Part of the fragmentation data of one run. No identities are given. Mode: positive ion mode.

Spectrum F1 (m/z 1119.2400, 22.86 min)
| Peak m/z | Intensity |
| :--- | :--- |
| 848.2980 | 185 |
| 866.8613 | 206 |
| 892.8942 | 182 |
| 905.9667 | 186 |
| 942.0666 | 91 |
| 981.3621 | 183 |
| 982.1973 | 241 |
| 996.1277 | 999 |
| 1031.1001 | 104 |
| 1054.5612 | 109 |
| 1069.6948 | 460 |
| 1070.4324 | 584 |
| 1075.9033 | 154 |
| 1078.9120 | 169 |
| 1084.2162 | 384 |
| 1086.2747 | 220 |
| 1101.2219 | 242 |
| 1102.2256 | 779 |

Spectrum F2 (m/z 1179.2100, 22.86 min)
| Peak m/z | Intensity |
| :--- | :--- |
| 954.1272 | 55 |
| 968.1417 | 64 |
| 1031.0121 | 35 |
| 1041.2096 | 119 |
| 1042.3219 | 278 |
| 1056.2241 | 73 |
| 1071.3794 | 66 |
| 1072.2874 | 167 |
| 1094.2269 | 34 |
| 1130.0890 | 749 |
| 1137.1948 | 35 |
| 1143.0411 | 62 |
| 1144.2421 | 434 |
| 1145.0317 | 77 |
| 1146.1833 | 228 |
| 1161.0492 | 127 |
| 1162.1658 | 999 |
| 1163.3215 | 34 |

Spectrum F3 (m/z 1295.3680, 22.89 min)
| Peak m/z | Intensity |
| :--- | :--- |
| 281.0366 | 209 |
| 325.0854 | 130 |
| 355.1562 | 439 |
| 356.0640 | 206 |
| 429.2176 | 212 |
| 430.2798 | 103 |
| 431.2134 | 174 |
| 503.2158 | 443 |
| 504.2263 | 251 |
| 577.2672 | 125 |
| 890.2089 | 123 |
| 949.3649 | 178 |
| 1044.8724 | 109 |
| 1242.8776 | 123 |
| 1244.0540 | 114 |
| 1259.5211 | 266 |
| 1260.6456 | 555 |
| 1261.4238 | 999 |

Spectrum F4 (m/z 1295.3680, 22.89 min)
| Peak m/z | Intensity |
| :--- | :--- |
| 295.1855 | 59 |
| 325.0606 | 53 |
| 341.2269 | 57 |
| 342.2603 | 51 |
| 355.1081 | 300 |
| 356.0590 | 257 |
| 372.0020 | 61 |
| 428.9974 | 233 |
| 430.0016 | 92 |
| 446.2581 | 144 |
| 503.1106 | 415 |
| 504.1405 | 65 |
| 520.1644 | 58 |
| 726.4205 | 52 |
| 1020.6288 | 54 |
| 1239.1423 | 67 |
| 1259.1998 | 139 |
| 1260.2717 | 999 |

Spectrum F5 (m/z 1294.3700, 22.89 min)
| Peak m/z | Intensity |
| :--- | :--- |
| 281.0452 | 96 |
| 341.2932 | 76 |
| 355.1765 | 603 |
| 371.1374 | 279 |
| 415.1171 | 110 |
| 429.1953 | 508 |
| 503.0850 | 309 |
| 651.2391 | 97 |
| 908.2339 | 68 |
| 988.0159 | 56 |
| 1114.1105 | 87 |
| 1190.0476 | 54 |
| 1240.9576 | 83 |
| 1242.6245 | 106 |
| 1252.9369 | 73 |
| 1258.0555 | 99 |
| 1259.2510 | 999 |
| 1278.2378 | 108 |

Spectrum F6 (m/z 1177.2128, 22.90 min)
| Peak m/z | Intensity |
| :--- | :--- |
| 611.7799 | 140 |
| 939.9551 | 64 |
| 954.0364 | 89 |
| 965.1982 | 72 |
| 1040.2429 | 64 |
| 1041.3384 | 343 |
| 1055.4136 | 59 |
| 1070.4358 | 130 |
| 1071.2610 | 174 |
| 1104.5806 | 75 |
| 1129.1967 | 618 |
| 1131.2339 | 106 |
| 1142.0627 | 88 |
| 1143.3599 | 293 |
| 1144.6553 | 129 |
| 1145.3191 | 257 |
| 1160.0591 | 116 |
| 1161.1694 | 999 |

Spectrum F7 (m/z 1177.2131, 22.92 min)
| Peak m/z | Intensity |
| :--- | :--- |
| 821.1381 | 332 |
| 857.9584 | 90 |
| 902.6226 | 52 |
| 1039.6683 | 184 |
| 1040.3336 | 99 |
| 1053.8707 | 140 |
| 1070.1929 | 227 |
| 1088.2535 | 141 |
| 1089.0277 | 130 |
| 1089.6678 | 64 |
| 1098.5778 | 22 |
| 1128.2423 | 393 |
| 1142.2223 | 311 |
| 1144.4202 | 294 |
| 1148.7014 | 62 |
| 1158.3365 | 133 |
| 1158.9822 | 76 |
| 1160.2148 | 999 |

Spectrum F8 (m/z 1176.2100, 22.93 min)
| Peak m/z | Intensity |
| :--- | :--- |
| 428.8541 | 89 |
| 633.3838 | 123 |
| 865.9020 | 102 |
| 879.0547 | 123 |
| 951.1392 | 157 |
| 1011.8923 | 114 |
| 1039.2118 | 147 |
| 1053.1333 | 99 |
| 1058.0387 | 102 |
| 1069.1896 | 203 |
| 1073.6334 | 101 |
| 1087.9724 | 486 |
| 1127.1556 | 932 |
| 1132.3019 | 115 |
| 1141.1257 | 284 |
| 1143.2113 | 312 |
| 1159.0714 | 999 |
| 1159.9961 | 318 |

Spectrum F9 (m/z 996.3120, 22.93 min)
| Peak m/z | Intensity |
| :--- | :--- |
| 147.0661 | 44 |
| 149.0452 | 150 |
| 207.0325 | 36 |
| 221.0849 | 37 |
| 223.0643 | 94 |
| 225.0437 | 101 |
| 266.9998 | 253 |
| 268.9799 | 24 |
| 281.0520 | 381 |
| 285.0106 | 384 |
| 299.0624 | 215 |
| 324.9885 | 24 |
| 341.0188 | 517 |
| 355.0709 | 999 |
| 359.0295 | 330 |
| 371.1020 | 39 |
| 415.0389 | 44 |
| 429.0896 | 94 |

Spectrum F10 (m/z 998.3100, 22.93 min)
| Peak m/z | Intensity |
| :--- | :--- |
| 149.0451 | 222 |
| 223.0638 | 117 |
| 225.0432 | 149 |
| 266.9995 | 309 |
| 281.0523 | 399 |
| 285.0103 | 504 |
| 286.0107 | 180 |
| 287.0084 | 119 |
| 299.0619 | 310 |
| 341.0183 | 540 |
| 342.0198 | 181 |
| 343.0172 | 255 |
| 355.0703 | 999 |
| 356.0707 | 405 |
| 357.0682 | 452 |
| 359.0300 | 323 |
| 360.0313 | 176 |
| 361.0284 | 124 |

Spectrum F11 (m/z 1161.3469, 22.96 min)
| Peak m/z | Intensity |
| :--- | :--- |
| 281.9592 | 103 |
| 283.1294 | 83 |
| 355.0890 | 202 |
| 355.9742 | 142 |
| 357.0698 | 95 |
| 429.0640 | 239 |
| 431.3632 | 171 |
| 503.1222 | 142 |
| 504.2379 | 158 |
| 579.1104 | 83 |
| 651.9950 | 122 |
| 799.7894 | 281 |
| 835.3542 | 86 |
| 930.8214 | 80 |
| 1097.2147 | 88 |
| 1111.9191 | 264 |
| 1113.2808 | 999 |
| 1127.2549 | 704 |

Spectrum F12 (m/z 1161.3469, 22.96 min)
| Peak m/z | Intensity |
| :--- | :--- |
| 281.1166 | 96 |
| 299.1120 | 106 |
| 341.1628 | 87 |
| 355.1497 | 405 |
| 356.1602 | 246 |
| 371.3141 | 85 |
| 429.1945 | 399 |
| 430.2715 | 153 |
| 445.1555 | 218 |
| 503.1438 | 122 |
| 504.1387 | 258 |
| 745.1979 | 94 |
| 800.2742 | 89 |
| 1073.1003 | 165 |
| 1110.7650 | 168 |
| 1111.8633 | 568 |
| 1112.4910 | 999 |
| 1126.3246 | 403 |

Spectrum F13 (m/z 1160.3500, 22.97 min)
| Peak m/z | Intensity |
| :--- | :--- |
| 266.9360 | 49 |
| 280.9731 | 134 |
| 355.1127 | 392 |
| 371.2789 | 60 |
| 429.1627 | 288 |
| 502.9033 | 92 |
| 577.2943 | 49 |
| 814.2771 | 58 |
| 957.8834 | 48 |
| 997.9493 | 52 |
| 1071.9658 | 87 |
| 1095.1115 | 61 |
| 1097.4203 | 105 |
| 1099.5410 | 53 |
| 1109.5288 | 124 |
| 1111.0808 | 999 |
| 1125.2151 | 133 |
| 1131.7142 | 70 |

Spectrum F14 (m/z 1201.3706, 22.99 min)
| Peak m/z | Intensity |
| :--- | :--- |
| 429.0590 | 999 |
| 503.1113 | 248 |
| 778.6104 | 634 |
| 1039.9141 | 336 |
| 1114.0668 | 857 |
| 1117.3679 | 394 |
| 1140.4299 | 140 |
| 1142.1986 | 506 |
| 1144.0804 | 758 |
| 1153.5253 | 186 |
| 1157.9980 | 330 |
| 1164.4120 | 171 |
| 1171.6635 | 122 |
| 1185.0538 | 304 |

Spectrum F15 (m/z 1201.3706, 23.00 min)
| Peak m/z | Intensity |
| :--- | :--- |
| 281.0083 | 157 |
| 891.0995 | 295 |
| 904.8758 | 161 |
| 944.9274 | 177 |
| 1008.7528 | 212 |
| 1052.1683 | 201 |
| 1077.6930 | 136 |
| 1100.7571 | 185 |
| 1113.1173 | 694 |
| 1113.8524 | 330 |
| 1116.2383 | 299 |
| 1141.1760 | 342 |
| 1143.2252 | 447 |
| 1149.8483 | 199 |
| 1154.8615 | 268 |
| 1168.3525 | 218 |
| 1182.7076 | 834 |
| 1184.0643 | 999 |

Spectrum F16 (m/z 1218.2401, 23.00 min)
| Peak m/z | Intensity |
| :--- | :--- |
| 737.2314 | 600 |
| 768.4163 | 73 |
| 830.2656 | 285 |
| 945.1692 | 195 |
| 1034.2026 | 84 |
| 1119.4452 | 237 |
| 1129.0164 | 240 |
| 1130.0699 | 729 |
| 1161.5999 | 429 |
| 1174.9313 | 311 |
| 1183.4056 | 249 |
| 1184.7324 | 303 |
| 1201.0125 | 531 |
| 1201.8951 | 132 |
| 1203.4315 | 255 |
| 1210.2690 | 999 |

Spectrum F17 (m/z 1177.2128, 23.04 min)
| Peak m/z | Intensity |
| :--- | :--- |
| 491.0005 | 368 |
| 837.6501 | 716 |
| 944.1783 | 708 |
| 966.8840 | 366 |
| 996.1013 | 978 |
| 1042.0392 | 562 |
| 1055.0061 | 745 |
| 1059.3081 | 645 |
| 1063.5814 | 567 |
| 1071.6368 | 338 |
| 1118.7733 | 382 |
| 1121.7440 | 433 |
| 1130.2701 | 999 |
| 1135.0897 | 364 |
| 1143.4294 | 705 |
| 1144.1438 | 898 |
| 1146.1758 | 477 |
| 1162.3254 | 320 |

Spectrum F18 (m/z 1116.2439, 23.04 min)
| Peak m/z | Intensity |
| :--- | :--- |
| 683.0312 | 41 |
| 818.1951 | 35 |
| 893.3618 | 42 |
| 980.0640 | 287 |
| 994.2579 | 207 |
| 1009.3807 | 80 |
| 1010.2839 | 281 |
| 1028.9943 | 85 |
| 1067.3461 | 59 |
| 1068.2502 | 495 |
| 1074.8013 | 65 |
| 1075.8975 | 61 |
| 1080.0428 | 62 |
| 1081.1144 | 67 |
| 1082.2744 | 999 |
| 1084.3735 | 160 |
| 1099.1251 | 107 |
| 1100.2448 | 630 |

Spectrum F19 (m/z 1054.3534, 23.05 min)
| Peak m/z | Intensity |
| :--- | :--- |
| 221.8916 | 47 |
| 415.0781 | 57 |
| 624.0059 | 70 |
| 669.0925 | 48 |
| 692.6051 | 61 |
| 758.1163 | 82 |
| 831.9725 | 73 |
| 878.1237 | 138 |
| 890.9835 | 86 |
| 892.1730 | 449 |
| 963.5104 | 52 |
| 965.1883 | 445 |
| 966.1012 | 999 |
| 991.3794 | 56 |
| 994.2941 | 91 |
| 1036.0128 | 246 |
| 1037.0221 | 208 |
| 1037.8148 | 105 |

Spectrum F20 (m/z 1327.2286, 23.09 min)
| Peak m/z | Intensity |
| :--- | :--- |
| 1026.8064 | 74 |
| 1100.0479 | 44 |
| 1101.0410 | 80 |
| 1113.2826 | 42 |
| 1114.9574 | 117 |
| 1187.2047 | 37 |
| 1188.4784 | 146 |
| 1189.1678 | 339 |
| 1202.9297 | 141 |
| 1203.8342 | 46 |
| 1205.0602 | 270 |
| 1221.1274 | 158 |
| 1263.0372 | 47 |
| 1276.3945 | 217 |
| 1277.2378 | 999 |
| 1292.1165 | 174 |
| 1293.1160 | 684 |
| 1310.1439 | 50 |

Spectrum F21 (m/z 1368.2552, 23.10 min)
| Peak m/z | Intensity |
| :--- | :--- |
| 781.1278 | 191 |
| 999.7871 | 386 |
| 1089.7216 | 281 |
| 1250.6415 | 237 |
| 1253.6976 | 177 |
| 1284.5515 | 334 |
| 1287.5348 | 225 |
| 1299.4211 | 174 |
| 1303.0580 | 515 |
| 1311.5137 | 173 |
| 1318.1406 | 497 |
| 1322.8942 | 334 |
| 1325.5875 | 224 |
| 1333.5288 | 173 |
| 1349.3094 | 301 |
| 1351.0653 | 315 |
| 1351.8955 | 279 |
| 1368.2444 | 999 |

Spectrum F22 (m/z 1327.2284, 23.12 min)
| Peak m/z | Intensity |
| :--- | :--- |
| 1099.9949 | 119 |
| 1114.1417 | 189 |
| 1187.2963 | 56 |
| 1188.0942 | 425 |
| 1200.7107 | 65 |
| 1202.1970 | 199 |
| 1203.5402 | 120 |
| 1204.2041 | 202 |
| 1219.5801 | 86 |
| 1220.2358 | 273 |
| 1223.4902 | 43 |
| 1242.3660 | 80 |
| 1275.4376 | 164 |
| 1276.2003 | 999 |
| 1291.1490 | 108 |
| 1292.1833 | 598 |
| 1308.9576 | 64 |
| 1309.9832 | 45 |

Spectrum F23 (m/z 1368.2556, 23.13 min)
| Peak m/z | Intensity |
| :--- | :--- |
| 707.3196 | 240 |
| 863.5508 | 236 |
| 882.4999 | 233 |
| 1026.0125 | 389 |
| 1033.3292 | 346 |
| 1146.9349 | 183 |
| 1251.9305 | 209 |
| 1282.8165 | 692 |
| 1283.6862 | 556 |
| 1305.5326 | 278 |
| 1309.4039 | 277 |
| 1310.7698 | 637 |
| 1317.5140 | 489 |
| 1331.4423 | 364 |
| 1332.6558 | 289 |
| 1349.6016 | 210 |
| 1351.2361 | 999 |
| 1352.1897 | 194 |

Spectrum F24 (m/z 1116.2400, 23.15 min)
| Peak m/z | Intensity |
| :--- | :--- |
| 894.0811 | 80 |
| 919.1094 | 163 |
| 940.0255 | 83 |
| 979.0615 | 118 |
| 993.1237 | 258 |
| 1008.1353 | 146 |
| 1009.1433 | 999 |
| 1027.0575 | 163 |
| 1028.0245 | 226 |
| 1031.3276 | 191 |
| 1058.1838 | 140 |
| 1066.9478 | 149 |
| 1074.6755 | 211 |
| 1080.3441 | 150 |
| 1081.2559 | 377 |
| 1083.1248 | 129 |
| 1098.4088 | 168 |
| 1099.1642 | 171 |

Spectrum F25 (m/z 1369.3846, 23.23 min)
| Peak m/z | Intensity |
| :--- | :--- |
| 327.0561 | 44 |
| 341.2594 | 59 |
| 355.0756 | 350 |
| 356.1375 | 144 |
| 357.1530 | 83 |
| 371.1654 | 46 |
| 373.2064 | 43 |
| 429.1334 | 432 |
| 430.0221 | 175 |
| 431.0484 | 157 |
| 503.0905 | 289 |
| 504.2241 | 111 |
| 505.1080 | 58 |
| 577.1586 | 75 |
| 579.1152 | 54 |
| 1318.3613 | 92 |
| 1333.9053 | 287 |
| 1335.1732 | 999 |

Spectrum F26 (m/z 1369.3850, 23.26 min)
| Peak m/z | Intensity |
| :--- | :--- |
| 325.0063 | 68 |
| 341.0416 | 86 |
| 342.1145 | 64 |
| 355.0521 | 310 |
| 356.0731 | 129 |
| 370.9950 | 62 |
| 429.1162 | 276 |
| 430.1051 | 142 |
| 445.1185 | 43 |
| 446.1484 | 66 |
| 503.0977 | 265 |
| 504.1831 | 87 |
| 576.9673 | 53 |
| 816.3214 | 31 |
| 1317.8973 | 42 |
| 1331.3190 | 36 |
| 1333.1138 | 296 |
| 1334.1353 | 999 |

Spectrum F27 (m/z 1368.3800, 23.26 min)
| Peak m/z | Intensity |
| :--- | :--- |
| 281.0609 | 61 |
| 325.0057 | 40 |
| 341.0620 | 135 |
| 345.0134 | 38 |
| 355.0197 | 595 |
| 359.0129 | 37 |
| 371.2001 | 42 |
| 429.0861 | 591 |
| 445.1463 | 86 |
| 503.0966 | 301 |
| 519.1970 | 24 |
| 577.1475 | 117 |
| 651.1816 | 31 |
| 1316.7535 | 64 |
| 1317.4905 | 43 |
| 1330.8269 | 52 |
| 1331.8513 | 178 |
| 1333.0226 | 999 |

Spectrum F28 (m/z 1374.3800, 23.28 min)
| Peak m/z | Intensity |
| :--- | :--- |
| 96.9043 | 737 |
| 221.1659 | 952 |
| 230.8488 | 881 |
| 330.0370 | 889 |
| 369.2970 | 732 |
| 406.6763 | 741 |
| 443.4870 | 944 |
| 448.8969 | 687 |
| 604.2319 | 827 |
| 678.6989 | 999 |
| 734.7388 | 859 |
| 739.8773 | 925 |
| 743.6055 | 937 |
| 1014.1982 | 846 |
| 1034.8059 | 942 |
| 1293.7870 | 909 |
| 1372.3103 | 788 |
| 1372.4404 | 737 |

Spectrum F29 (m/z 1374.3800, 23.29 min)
| Peak m/z | Intensity |
| :--- | :--- |
| 357.0600 | 5 |
| 1338.5876 | 13 |
| 1339.3085 | 22 |
| 1374.3666 | 999 |

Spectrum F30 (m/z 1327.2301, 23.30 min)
| Peak m/z | Intensity |
| :--- | :--- |
| 884.5943 | 23 |
| 1027.3021 | 21 |
| 1101.0529 | 51 |
| 1114.5463 | 21 |
| 1115.2202 | 31 |
| 1187.1609 | 53 |
| 1188.5758 | 91 |
| 1189.2823 | 170 |
| 1203.1127 | 82 |
| 1205.0579 | 176 |
| 1220.2666 | 90 |
| 1221.1714 | 331 |
| 1275.3064 | 51 |
| 1277.1133 | 999 |
| 1283.6337 | 29 |
| 1292.3793 | 71 |
| 1293.1772 | 641 |
| 1310.4592 | 35 |

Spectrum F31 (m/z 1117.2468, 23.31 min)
| Peak m/z | Intensity |
| :--- | :--- |
| 818.9607 | 105 |
| 907.2409 | 216 |
| 980.3643 | 169 |
| 981.2499 | 639 |
| 995.1788 | 60 |
| 1011.2748 | 131 |
| 1034.2113 | 64 |
| 1068.1847 | 122 |
| 1069.2290 | 999 |
| 1071.8308 | 52 |
| 1074.9448 | 126 |
| 1075.9197 | 113 |
| 1076.9436 | 53 |
| 1082.5255 | 91 |
| 1083.3467 | 268 |
| 1085.0620 | 463 |
| 1100.0062 | 65 |
| 1101.2175 | 166 |

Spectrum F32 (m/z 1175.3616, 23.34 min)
| Peak m/z | Intensity |
| :--- | :--- |
| 429.2524 | 111 |
| 431.1021 | 204 |
| 445.1903 | 94 |
| 503.0379 | 205 |
| 505.1257 | 240 |
| 639.0291 | 106 |
| 924.9326 | 141 |
| 1027.7913 | 135 |
| 1075.7246 | 180 |
| 1087.8942 | 139 |
| 1091.5334 | 322 |
| 1096.7874 | 105 |
| 1108.7699 | 183 |
| 1113.0784 | 999 |
| 1116.5891 | 140 |
| 1118.4288 | 95 |
| 1141.5293 | 125 |
| 1158.7726 | 542 |

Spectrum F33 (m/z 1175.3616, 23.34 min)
| Peak m/z | Intensity |
| :--- | :--- |
| 355.0684 | 625 |
| 429.3074 | 504 |
| 504.1984 | 341 |
| 659.4475 | 724 |
| 751.5041 | 390 |
| 816.1484 | 457 |
| 849.4885 | 320 |
| 889.2006 | 245 |
| 1012.1093 | 275 |
| 1043.0933 | 362 |
| 1073.7357 | 390 |
| 1085.5040 | 789 |
| 1087.0177 | 999 |
| 1090.2090 | 807 |
| 1112.3225 | 954 |
| 1122.4713 | 447 |
| 1127.2526 | 275 |
| 1157.3037 | 825 |

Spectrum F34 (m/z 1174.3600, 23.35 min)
| Peak m/z | Intensity |
| :--- | :--- |
| 281.1089 | 220 |
| 340.9238 | 228 |
| 415.0654 | 384 |
| 429.5017 | 127 |
| 725.1861 | 173 |
| 744.0944 | 171 |
| 936.5283 | 130 |
| 989.0303 | 143 |
| 1040.7317 | 179 |
| 1085.9062 | 999 |
| 1096.1379 | 167 |
| 1097.0446 | 174 |
| 1109.9194 | 137 |
| 1111.5061 | 376 |
| 1116.4712 | 281 |
| 1134.8667 | 169 |
| 1139.4630 | 569 |
| 1156.2593 | 153 |

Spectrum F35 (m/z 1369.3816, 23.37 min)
| Peak m/z | Intensity |
| :--- | :--- |
| 281.0369 | 78 |
| 341.0927 | 145 |
| 355.1650 | 469 |
| 356.1172 | 164 |
| 429.0384 | 224 |
| 430.1823 | 199 |
| 445.1142 | 69 |
| 503.1330 | 125 |
| 504.0445 | 105 |
| 505.1362 | 84 |
| 1098.1205 | 63 |
| 1113.7795 | 62 |
| 1194.7173 | 71 |
| 1318.4352 | 226 |
| 1319.7427 | 92 |
| 1334.1090 | 93 |
| 1335.4889 | 595 |
| 1336.2926 | 999 |

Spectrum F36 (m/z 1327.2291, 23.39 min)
| Peak m/z | Intensity |
| :--- | :--- |
| 1099.1605 | 91 |
| 1100.2439 | 92 |
| 1112.8800 | 85 |
| 1114.0197 | 190 |
| 1177.7567 | 79 |
| 1187.9716 | 540 |
| 1202.0424 | 200 |
| 1203.5392 | 444 |
| 1204.1978 | 790 |
| 1205.3801 | 59 |
| 1219.3438 | 242 |
| 1220.1407 | 867 |
| 1238.9543 | 59 |
| 1268.6748 | 115 |
| 1275.6344 | 408 |
| 1276.2419 | 724 |
| 1292.0076 | 999 |
| 1309.8634 | 80 |

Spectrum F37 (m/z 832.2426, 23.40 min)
| Peak m/z | Intensity |
| :--- | :--- |
| 147.0661 | 98 |
| 149.0453 | 286 |
| 207.0332 | 60 |
| 221.0851 | 473 |
| 225.0437 | 152 |
| 239.0958 | 119 |
| 266.9998 | 109 |
| 281.0522 | 473 |
| 285.0107 | 185 |
| 299.0626 | 286 |
| 326.9667 | 54 |
| 341.0190 | 270 |
| 344.9774 | 71 |
| 355.0710 | 999 |
| 359.0298 | 161 |
| 400.9857 | 122 |
| 415.0381 | 229 |
| 429.0903 | 56 |

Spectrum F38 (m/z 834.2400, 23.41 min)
| Peak m/z | Intensity |
| :--- | :--- |
| 147.0660 | 171 |
| 149.0453 | 517 |
| 221.0849 | 697 |
| 222.0854 | 165 |
| 225.0436 | 234 |
| 239.0956 | 184 |
| 281.0520 | 609 |
| 282.0526 | 225 |
| 283.0492 | 229 |
| 285.0106 | 236 |
| 299.0623 | 338 |
| 341.0183 | 282 |
| 343.0165 | 177 |
| 355.0709 | 999 |
| 356.0716 | 462 |
| 357.0688 | 670 |
| 415.0374 | 185 |
| 417.0357 | 191 |

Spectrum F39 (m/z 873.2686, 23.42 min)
| Peak m/z | Intensity |
| :--- | :--- |
| 309.3576 | 999 |
| 357.9943 | 229 |
| 379.2530 | 257 |
| 441.3867 | 246 |
| 683.6573 | 191 |
| 739.4793 | 639 |
| 788.1552 | 300 |
| 790.6794 | 380 |
| 792.8997 | 228 |
| 805.6978 | 192 |
| 810.3378 | 178 |
| 813.4755 | 714 |
| 828.7110 | 362 |
| 836.6108 | 183 |
| 845.8385 | 185 |
| 854.6963 | 409 |
| 855.6984 | 566 |
| 856.6799 | 178 |

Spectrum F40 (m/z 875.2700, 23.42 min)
| Peak m/z | Intensity |
| :--- | :--- |
| 399.2655 | 337 |
| 462.1064 | 443 |
| 531.6052 | 342 |
| 541.5189 | 402 |
| 559.3496 | 426 |
| 562.1041 | 252 |
| 570.5238 | 342 |
| 610.1271 | 430 |
| 717.9013 | 245 |
| 742.5601 | 387 |
| 771.7731 | 419 |
| 790.4017 | 999 |
| 791.0920 | 258 |
| 814.9330 | 345 |
| 817.6508 | 243 |
| 839.2681 | 290 |
| 857.8673 | 469 |
| 858.8550 | 340 |

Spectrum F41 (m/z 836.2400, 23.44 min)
| Peak m/z | Intensity |
| :--- | :--- |
| 147.0660 | 199 |
| 149.0452 | 523 |
| 221.0849 | 619 |
| 222.0853 | 213 |
| 223.0811 | 291 |
| 281.0520 | 438 |
| 282.0519 | 312 |
| 283.0495 | 475 |
| 287.0068 | 191 |
| 299.0623 | 266 |
| 301.0599 | 273 |
| 343.0169 | 287 |
| 355.0710 | 573 |
| 356.0716 | 546 |
| 357.0685 | 999 |
| 358.0692 | 412 |
| 359.0644 | 262 |
| 417.0369 | 217 |

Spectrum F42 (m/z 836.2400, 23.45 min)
| Peak m/z | Intensity |
| :--- | :--- |
| 266.9156 | 73 |
| 268.9734 | 91 |
| 281.0269 | 180 |
| 282.0411 | 105 |
| 283.0179 | 219 |
| 355.0583 | 555 |
| 356.0516 | 519 |
| 357.0238 | 999 |
| 358.0306 | 483 |
| 359.0622 | 313 |
| 430.1103 | 56 |
| 431.0946 | 167 |
| 505.0908 | 241 |
| 506.1021 | 130 |
| 507.0729 | 131 |
| 578.8894 | 70 |
| 581.1454 | 52 |
| 819.2244 | 98 |

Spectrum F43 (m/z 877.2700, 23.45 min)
| Peak m/z | Intensity |
| :--- | :--- |
| 450.3051 | 144 |
| 475.0404 | 120 |
| 577.0889 | 92 |
| 603.5175 | 110 |
| 721.6990 | 103 |
| 730.9152 | 96 |
| 761.1635 | 107 |
| 786.1687 | 106 |
| 788.9237 | 383 |
| 789.8946 | 211 |
| 816.3061 | 143 |
| 817.4651 | 155 |
| 818.3327 | 121 |
| 840.6199 | 195 |
| 851.4225 | 180 |
| 859.3973 | 999 |
| 860.2188 | 425 |
| 860.9395 | 116 |

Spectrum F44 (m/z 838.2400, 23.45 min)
| Peak m/z | Intensity |
| :--- | :--- |
| 149.0454 | 475 |
| 151.0420 | 253 |
| 221.0851 | 432 |
| 222.0856 | 256 |
| 223.0816 | 512 |
| 281.0519 | 277 |
| 282.0526 | 232 |
| 283.0495 | 514 |
| 284.0500 | 211 |
| 301.0603 | 322 |
| 343.0169 | 267 |
| 355.0712 | 303 |
| 356.0719 | 359 |
| 357.0689 | 999 |
| 358.0692 | 711 |
| 359.0661 | 702 |
| 417.0360 | 195 |
| 419.0338 | 230 |

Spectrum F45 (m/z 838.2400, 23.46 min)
| Peak m/z | Intensity |
| :--- | :--- |
| 282.0225 | 57 |
| 283.0607 | 99 |
| 284.0335 | 55 |
| 285.0259 | 65 |
| 355.0513 | 137 |
| 356.0710 | 178 |
| 357.0796 | 489 |
| 358.0811 | 348 |
| 359.0618 | 366 |
| 360.0619 | 107 |
| 361.0648 | 57 |
| 431.1308 | 48 |
| 433.1036 | 66 |
| 505.1125 | 53 |
| 506.1006 | 56 |
| 507.0905 | 105 |
| 821.1006 | 96 |
| 838.2484 | 999 |

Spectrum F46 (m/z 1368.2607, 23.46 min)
| Peak m/z | Intensity |
| :--- | :--- |
| 341.0144 | 239 |
| 429.0992 | 531 |
| 627.5762 | 437 |
| 651.3572 | 382 |
| 715.6874 | 329 |
| 1193.2008 | 543 |
| 1226.2701 | 391 |
| 1265.2213 | 999 |
| 1281.0063 | 237 |
| 1284.2603 | 285 |
| 1284.8896 | 254 |
| 1307.2073 | 289 |
| 1310.8683 | 422 |
| 1333.3572 | 925 |
| 1334.2061 | 781 |
| 1350.0211 | 465 |
| 1351.2844 | 439 |
| 1351.9391 | 273 |

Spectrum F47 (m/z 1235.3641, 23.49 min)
| Peak m/z | Intensity |
| :--- | :--- |
| 342.1730 | 42 |
| 355.1478 | 103 |
| 356.2755 | 121 |
| 357.0301 | 86 |
| 371.0902 | 80 |
| 429.3369 | 223 |
| 430.2226 | 165 |
| 431.1288 | 81 |
| 503.1828 | 96 |
| 504.1407 | 104 |
| 577.1462 | 80 |
| 1113.2036 | 60 |
| 1186.9047 | 999 |
| 1187.5825 | 219 |
| 1201.3171 | 177 |
| 1217.7117 | 56 |
| 1219.0898 | 41 |
| 1220.4523 | 64 |

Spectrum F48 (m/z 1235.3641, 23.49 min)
| Peak m/z | Intensity |
| :--- | :--- |
| 341.1527 | 128 |
| 355.0929 | 245 |
| 356.0609 | 108 |
| 429.2294 | 129 |
| 430.1236 | 124 |
| 502.9825 | 157 |
| 504.2573 | 83 |
| 652.0848 | 38 |
| 947.5056 | 35 |
| 1013.3218 | 67 |
| 1147.0938 | 36 |
| 1169.8750 | 51 |
| 1184.5883 | 178 |
| 1185.6482 | 418 |
| 1186.4474 | 999 |
| 1199.7711 | 83 |
| 1200.5671 | 181 |
| 1218.1121 | 71 |

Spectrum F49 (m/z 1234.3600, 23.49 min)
| Peak m/z | Intensity |
| :--- | :--- |
| 266.9630 | 95 |
| 280.9390 | 123 |
| 353.8873 | 57 |
| 355.0655 | 434 |
| 429.0620 | 863 |
| 503.0733 | 456 |
| 519.3179 | 120 |
| 724.7501 | 57 |
| 1055.2863 | 55 |
| 1056.1348 | 60 |
| 1144.1240 | 83 |
| 1167.9181 | 72 |
| 1168.8649 | 53 |
| 1182.4692 | 65 |
| 1183.5486 | 207 |
| 1184.7567 | 455 |
| 1185.3849 | 999 |
| 1199.2084 | 144 |

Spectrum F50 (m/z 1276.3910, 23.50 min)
| Peak m/z | Intensity |
| :--- | :--- |
| 285.0939 | 144 |
| 430.1394 | 179 |
| 904.8593 | 170 |
| 967.3038 | 187 |
| 972.8425 | 343 |
| 1027.1129 | 240 |
| 1115.0510 | 426 |
| 1132.6768 | 274 |
| 1172.9706 | 133 |
| 1189.1477 | 999 |
| 1201.4294 | 115 |
| 1221.5574 | 242 |
| 1223.6498 | 315 |
| 1225.8137 | 158 |
| 1229.3768 | 157 |
| 1230.9856 | 134 |
| 1240.9626 | 210 |
| 1259.1084 | 246 |

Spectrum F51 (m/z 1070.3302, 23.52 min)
| Peak m/z | Intensity |
| :--- | :--- |
| 281.0640 | 201 |
| 285.1350 | 135 |
| 325.0369 | 311 |
| 326.0861 | 174 |
| 340.9718 | 612 |
| 355.1620 | 779 |
| 356.0766 | 239 |
| 371.2047 | 999 |
| 372.1343 | 326 |
| 429.1036 | 289 |
| 430.1341 | 370 |
| 445.0972 | 761 |
| 446.1705 | 470 |
| 519.1246 | 244 |
| 520.1112 | 256 |
| 685.1655 | 172 |
| 1040.5188 | 130 |
| 1053.7830 | 132 |

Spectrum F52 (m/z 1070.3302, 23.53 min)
| Peak m/z | Intensity |
| :--- | :--- |
| 266.9636 | 223 |
| 268.9569 | 102 |
| 281.0535 | 179 |
| 284.9286 | 87 |
| 325.0732 | 110 |
| 341.0205 | 335 |
| 355.0469 | 588 |
| 359.0042 | 118 |
| 371.0251 | 999 |
| 429.0851 | 607 |
| 444.4498 | 164 |
| 445.0870 | 649 |
| 503.0270 | 240 |
| 593.2044 | 148 |
| 982.1901 | 127 |
| 985.5208 | 97 |
| 1052.8258 | 307 |
| 1060.9077 | 93 |

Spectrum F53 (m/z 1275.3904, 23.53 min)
| Peak m/z | Intensity |
| :--- | :--- |
| 429.0222 | 132 |
| 576.6213 | 97 |
| 623.0009 | 76 |
| 690.5088 | 109 |
| 1114.9532 | 102 |
| 1133.1881 | 91 |
| 1155.2750 | 114 |
| 1182.8033 | 200 |
| 1184.0078 | 122 |
| 1187.4761 | 189 |
| 1188.1720 | 999 |
| 1218.5082 | 111 |
| 1222.9056 | 313 |
| 1225.9700 | 212 |
| 1233.9401 | 120 |
| 1241.1404 | 112 |
| 1257.6989 | 143 |
| 1259.5219 | 91 |

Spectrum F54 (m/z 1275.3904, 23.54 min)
| Peak m/z | Intensity |
| :--- | :--- |
| 387.4223 | 261 |
| 433.1291 | 315 |
| 978.9141 | 186 |
| 1053.1333 | 491 |
| 1099.2544 | 438 |
| 1112.9806 | 324 |
| 1117.2212 | 215 |
| 1184.3378 | 253 |
| 1186.5742 | 628 |
| 1187.2601 | 999 |
| 1190.8687 | 311 |
| 1207.3820 | 199 |
| 1214.8672 | 303 |
| 1215.7124 | 273 |
| 1237.2662 | 193 |
| 1239.1986 | 272 |
| 1256.9794 | 248 |
| 1260.6595 | 295 |

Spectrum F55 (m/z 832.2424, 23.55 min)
| Peak m/z | Intensity |
| :--- | :--- |
| 147.0661 | 93 |
| 149.0453 | 281 |
| 207.0328 | 60 |
| 221.0849 | 501 |
| 225.0435 | 164 |
| 239.0958 | 134 |
| 267.0000 | 115 |
| 281.0518 | 489 |
| 285.0106 | 191 |
| 299.0623 | 270 |
| 326.9666 | 70 |
| 341.0187 | 265 |
| 344.9780 | 82 |
| 355.0707 | 999 |
| 359.0295 | 173 |
| 400.9855 | 122 |
| 415.0379 | 237 |
| 429.0898 | 57 |

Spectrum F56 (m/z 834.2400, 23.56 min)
| Peak m/z | Intensity |
| :--- | :--- |
| 149.0453 | 654 |
| 221.0847 | 801 |
| 222.0852 | 183 |
| 225.0433 | 198 |
| 239.0953 | 190 |
| 281.0521 | 588 |
| 282.0519 | 239 |
| 283.0486 | 263 |
| 285.0103 | 207 |
| 299.0620 | 355 |
| 341.0175 | 256 |
| 343.0160 | 163 |
| 355.0705 | 999 |
| 356.0713 | 563 |
| 357.0686 | 708 |
| 359.0296 | 188 |
| 415.0363 | 182 |
| 417.0359 | 193 |

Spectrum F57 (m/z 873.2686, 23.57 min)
| Peak m/z | Intensity |
| :--- | :--- |
| 309.2825 | 999 |
| 337.1587 | 96 |
| 441.1939 | 120 |
| 687.4464 | 122 |
| 730.4307 | 115 |
| 768.9361 | 93 |
| 788.2920 | 267 |
| 812.4880 | 116 |
| 813.7415 | 295 |
| 815.3063 | 255 |
| 827.7655 | 258 |
| 837.6564 | 165 |
| 838.6765 | 360 |
| 843.3788 | 165 |
| 849.6230 | 161 |
| 855.4200 | 356 |
| 856.8592 | 148 |
| 860.8987 | 90 |

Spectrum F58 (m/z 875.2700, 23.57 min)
| Peak m/z | Intensity |
| :--- | :--- |
| 311.2757 | 360 |
| 522.3134 | 363 |
| 592.8122 | 384 |
| 653.1371 | 388 |
| 701.3710 | 230 |
| 702.6005 | 264 |
| 724.0693 | 214 |
| 754.7411 | 223 |
| 786.7241 | 294 |
| 801.7505 | 456 |
| 813.8010 | 472 |
| 815.1182 | 297 |
| 815.8487 | 999 |
| 831.3743 | 278 |
| 840.5007 | 478 |
| 851.9758 | 219 |
| 857.7996 | 792 |
| 858.7246 | 456 |

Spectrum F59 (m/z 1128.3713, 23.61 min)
| Peak m/z | Intensity |
| :--- | :--- |
| 342.0983 | 221 |
| 355.2925 | 304 |
| 503.1703 | 226 |
| 967.0661 | 360 |
| 996.4696 | 263 |
| 1014.4043 | 315 |
| 1041.0802 | 999 |
| 1044.5375 | 501 |
| 1055.8987 | 316 |
| 1069.1254 | 303 |
| 1076.0377 | 371 |
| 1077.0176 | 277 |
| 1077.9227 | 289 |
| 1085.2397 | 234 |
| 1094.0344 | 263 |
| 1110.7490 | 651 |
| 1111.8759 | 386 |
| 1120.8981 | 387 |

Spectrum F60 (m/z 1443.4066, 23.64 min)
| Peak m/z | Intensity |
| :--- | :--- |
| 324.8997 | 93 |
| 341.0999 | 125 |
| 343.1096 | 44 |
| 355.0652 | 299 |
| 356.1332 | 129 |
| 357.0491 | 110 |
| 429.1588 | 508 |
| 430.0595 | 233 |
| 431.1395 | 91 |
| 445.1584 | 64 |
| 503.0665 | 292 |
| 504.1623 | 148 |
| 505.1724 | 88 |
| 578.1486 | 50 |
| 1392.8541 | 65 |
| 1407.4288 | 166 |
| 1408.3220 | 400 |
| 1409.3469 | 999 |

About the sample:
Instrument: LTQ Velos ETD
Method: lipidomics LC-MS/MS positive mode
Run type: blank
Data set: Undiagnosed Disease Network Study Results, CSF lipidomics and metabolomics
